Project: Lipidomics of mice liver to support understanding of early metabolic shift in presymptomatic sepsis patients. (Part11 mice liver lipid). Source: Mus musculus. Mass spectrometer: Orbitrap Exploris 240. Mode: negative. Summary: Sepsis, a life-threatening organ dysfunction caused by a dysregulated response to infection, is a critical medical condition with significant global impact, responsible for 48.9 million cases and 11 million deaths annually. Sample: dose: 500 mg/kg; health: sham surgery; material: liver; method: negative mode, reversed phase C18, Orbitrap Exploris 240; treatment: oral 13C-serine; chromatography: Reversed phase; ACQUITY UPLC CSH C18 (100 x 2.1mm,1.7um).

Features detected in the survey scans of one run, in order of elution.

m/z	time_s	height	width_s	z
990.498	580	1.6e5	13	1
913.552	580	1.6e5	13	-
1042.511	580	1.5e5	15	-
975.529	580	1.2e5	16	-
996.516	580	1.0e5	16	1
850.498	580	9.0e4	16	-
1068.511	580	8.8e4	16	1
536.505	580	8.3e4	9	-
621.521	580	7.8e4	5	-
1250.482	580	7.1e4	5	-
624.479	580	6.9e4	7	-
969.574	581	1.7e5	13	-
994.501	581	1.3e5	15	-
344.135	581	9.5e4	9	-
861.536	581	9.1e4	5	-
1059.563	582	1.7e5	14	-
1058.553	582	1.4e5	16	-
673.397	582	1.1e5	7	-
908.558	582	9.8e4	12	-
938.471	582	7.5e4	5	-
972.509	582	7.4e4	15	-
871.581	582	2.8e5	14	-
1120.523	582	1.9e5	17	-
681.427	582	1.9e5	7	-
874.500	582	1.8e5	12	1
914.550	582	1.7e5	14	-
1016.566	582	1.5e5	13	1
1115.510	582	1.2e5	16	-
1014.090	582	1.0e5	8	1
297.047	582	7.7e4	9	-
906.555	583	3.5e5	14	-
846.562	583	3.4e5	13	1
491.359	583	2.5e5	14	1
1086.128	583	1.9e5	9	1
1085.128	583	1.7e5	10	-
910.481	583	1.3e5	15	1
928.523	583	1.3e5	15	1
203.074	583	1.1e5	14	-
905.524	583	1.1e5	13	-
313.078	583	8.2e4	13	-
1000.523	583	7.6e4	10	-
1084.553	583	7.5e4	14	-
1034.479	583	7.3e4	15	-
743.139	583	7.0e4	10	-
981.470	583	7.0e4	7	-
968.571	583	2.8e5	12	-
203.087	583	2.5e5	14	-
888.504	583	2.3e5	12	1
848.498	583	2.0e5	15	1
952.512	583	1.9e5	10	1
1182.494	583	1.4e5	16	-
201.071	583	1.4e5	10	-
988.568	583	1.3e5	12	1
1051.459	583	9.8e4	14	-
593.122	583	8.8e4	10	1
1037.561	583	8.4e4	14	1
1053.539	584	3.5e5	16	-
239.903	584	1.2e5	16	-
1007.545	584	1.1e5	5	-
976.522	584	9.6e4	15	-
1001.534	584	8.5e4	13	-
522.195	584	7.4e4	13	-
915.553	584	7.2e4	13	-
1020.501	584	6.8e4	13	-
845.566	585	4.0e5	13	-
907.558	585	2.3e5	14	-
1056.472	585	1.7e5	15	1
1013.088	585	1.2e5	7	-
855.702	585	1.0e5	9	-
1250.483	585	9.8e4	9	-
970.574	585	8.7e4	11	-
942.487	585	8.5e4	15	1
461.115	585	7.5e4	9	-
867.569	585	7.3e4	9	-
1041.523	585	7.2e4	12	-
912.549	585	3.3e5	14	-
939.560	585	2.1e5	14	-
239.949	585	2.0e5	7	-
235.926	585	1.9e5	7	-
974.522	585	1.8e5	15	-
992.572	585	1.3e5	14	-
790.634	585	1.1e5	9	-
978.458	585	8.4e4	16	1
1183.497	585	7.4e4	16	-
926.514	586	3.7e5	14	1
1006.538	586	1.5e5	14	-
512.166	586	1.4e5	12	-
1054.542	586	1.4e5	14	-
1045.517	586	1.2e5	14	1
936.469	586	9.2e4	10	-
935.465	586	7.4e4	12	-
1050.455	587	1.6e5	13	-
1118.443	587	1.3e5	9	-
1188.512	587	9.7e4	17	-
1113.506	587	1.1e5	13	-
1060.567	587	8.6e4	14	-
938.471	587	8.0e4	3	-
467.190	587	7.6e4	20	-
992.073	587	6.9e4	4	-
465.247	588	1.3e5	20	-
893.155	588	1.2e5	9	1
807.103	589	1.9e5	10	1
948.594	589	1.2e5	11	-
899.581	589	1.1e5	14	-
960.548	589	1.1e5	17	-
1043.514	589	1.0e5	16	-
1121.528	589	1.2e5	17	-
1058.487	589	8.8e4	18	-
816.554	590	4.4e5	9	1
1110.499	590	8.1e4	18	1
775.549	590	7.3e4	12	1
963.119	591	1.6e5	7	1
492.109	591	1.0e5	17	-
1071.167	591	7.7e4	9	1
977.152	591	7.9e4	7	1
205.840	592	2.6e5	15	-
215.868	592	2.6e5	18	-
207.837	592	2.4e5	14	-
229.921	592	1.7e5	13	-
217.866	592	1.6e5	19	-
261.892	592	1.4e5	18	-
209.834	592	1.0e5	11	-
1037.120	592	1.0e5	9	1
494.106	593	9.9e4	16	-
502.859	594	1.1e5	16	-
221.842	595	2.8e5	19	-
257.819	595	1.5e5	13	-
508.876	595	1.3e5	13	-
248.900	595	1.1e5	15	-
576.863	595	8.4e4	13	-
255.822	596	1.5e5	13	-
638.834	596	6.9e4	16	-
310.931	597	1.9e5	14	-
226.966	597	7.8e4	15	-
440.889	597	2.3e5	15	-
378.918	597	1.4e5	15	-
294.885	597	1.2e5	16	-
242.943	598	4.0e5	17	1
372.901	598	1.9e5	16	-
570.846	598	1.1e5	16	-
321.904	599	7.8e4	16	-
434.872	599	1.1e5	20	-
749.531	601	1.0e5	9	-
274.960	601	8.9e4	15	-
308.908	601	8.6e4	41	-
896.496	602	8.4e4	9	1
1021.185	603	8.6e4	8	1
258.952	603	6.8e4	16	-
748.528	603	1.8e5	9	-
306.937	603	1.6e5	41	-
834.526	603	1.4e5	8	1
300.013	603	6.9e4	18	-
1226.482	605	1.2e5	16	-
983.206	605	8.9e4	10	1
257.955	605	7.8e4	25	-
203.082	605	7.5e4	16	-
249.978	605	2.2e5	11	1
239.949	605	1.6e5	13	-
203.074	605	9.4e4	13	-
201.071	605	8.7e4	14	-
555.384	606	3.7e5	11	1
982.539	606	1.8e5	13	1
491.359	606	1.6e5	13	-
1159.499	606	1.6e5	12	-
208.977	606	1.4e5	16	-
957.540	606	1.0e5	13	-
595.101	606	9.9e4	9	-
1046.516	606	9.2e4	12	-
963.558	606	9.1e4	12	-
1148.466	606	7.7e4	15	1
1090.507	607	2.6e5	14	1
889.552	607	2.3e5	12	1
203.087	607	2.0e5	14	-
897.152	607	1.3e5	8	-
1012.559	607	1.2e5	12	-
978.525	607	1.2e5	12	1
1034.489	607	1.1e5	16	1
743.139	607	1.0e5	10	-
952.521	607	9.6e4	14	1
1020.509	607	8.9e4	15	-
862.596	607	8.6e4	9	1
1165.516	607	8.5e4	15	-
976.523	607	7.3e4	11	-
882.553	607	4.5e5	12	1
914.552	607	2.8e5	13	1
950.524	607	2.2e5	14	-
1034.554	607	2.1e5	14	-
964.571	607	1.3e5	12	-
1021.517	607	1.2e5	11	1
1089.505	607	1.1e5	12	-
1050.526	607	1.1e5	12	1
608.526	607	9.8e4	8	1
993.570	607	9.2e4	12	-
1087.500	607	8.5e4	16	1
222.985	607	7.9e4	20	-
944.570	608	2.5e5	12	1
803.105	608	2.0e5	10	1
1018.510	608	1.9e5	14	-
972.520	608	1.1e5	14	1
1074.528	608	7.6e4	13	-
